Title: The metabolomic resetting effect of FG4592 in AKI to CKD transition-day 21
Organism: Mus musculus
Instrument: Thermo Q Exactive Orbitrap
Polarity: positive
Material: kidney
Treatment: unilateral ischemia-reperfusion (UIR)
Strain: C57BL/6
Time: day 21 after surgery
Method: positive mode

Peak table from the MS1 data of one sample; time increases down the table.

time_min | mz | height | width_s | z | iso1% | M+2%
13.61 | 98.1 | 2.5e5 | 42 | - | - | -
13.61 | 713.5 | 2.4e5 | 9 | - | - | -
13.61 | 212.2 | 2.1e5 | 13 | - | - | -
13.64 | 344.4 | 3.4e6 | 7 | 1 | 21 | 4
13.64 | 546.4 | 3.2e6 | 21 | 1 | 28 | -
13.64 | 350.3 | 2.5e6 | 6 | - | - | -
13.64 | 166.1 | 1.7e6 | 19 | - | - | -
13.64 | 105.0 | 1.3e6 | 51 | - | - | -
13.64 | 182.0 | 1.3e6 | 6 | - | - | -
13.64 | 257.1 | 1.0e6 | 6 | - | - | -
13.64 | 114.1 | 8.3e5 | 9 | - | - | -
13.64 | 179.0 | 7.2e5 | 79 | - | - | -
13.64 | 760.6 | 6.2e5 | 21 | - | - | -
13.64 | 685.4 | 5.6e5 | 9 | 1 | 46 | -
13.64 | 388.4 | 5.1e5 | 10 | - | - | -
13.64 | 318.3 | 4.7e5 | 34 | - | - | -
13.64 | 551.5 | 4.3e5 | 9 | - | - | -
13.64 | 789.6 | 3.8e5 | 22 | - | - | -
13.64 | 621.3 | 3.6e5 | 18 | - | - | -
13.64 | 185.0 | 2.8e5 | 18 | - | - | -
13.64 | 295.2 | 2.8e5 | 20 | - | - | -
13.64 | 142.1 | 2.2e5 | 11 | - | - | -
13.64 | 762.6 | 2.1e5 | 17 | - | - | -
13.64 | 184.1 | 2.1e5 | 31 | - | - | -
13.66 | 482.3 | 3.3e6 | 14 | 1 | 24 | -
13.66 | 413.3 | 2.7e6 | 8 | - | - | -
13.66 | 814.7 | 1.8e6 | 24 | - | - | -
13.66 | 298.3 | 1.1e6 | 17 | 1 | 19 | -
13.66 | 671.5 | 6.2e5 | 60 | - | - | -
13.66 | 373.3 | 6.1e5 | 6 | - | - | -
13.66 | 391.3 | 5.7e5 | 6 | - | - | -
13.66 | 123.1 | 5.7e5 | 18 | - | - | -
13.66 | 194.1 | 5.5e5 | 19 | - | - | -
13.66 | 107.1 | 4.3e5 | 45 | - | - | -
13.66 | 731.5 | 3.3e5 | 38 | - | - | -
13.66 | 233.0 | 3.1e5 | 16 | - | - | -
13.66 | 599.5 | 2.8e5 | 43 | - | - | -
13.66 | 714.5 | 2.7e5 | 45 | - | - | -
13.66 | 233.6 | 2.3e5 | 12 | - | - | -
13.66 | 803.6 | 2.3e5 | 15 | - | - | -
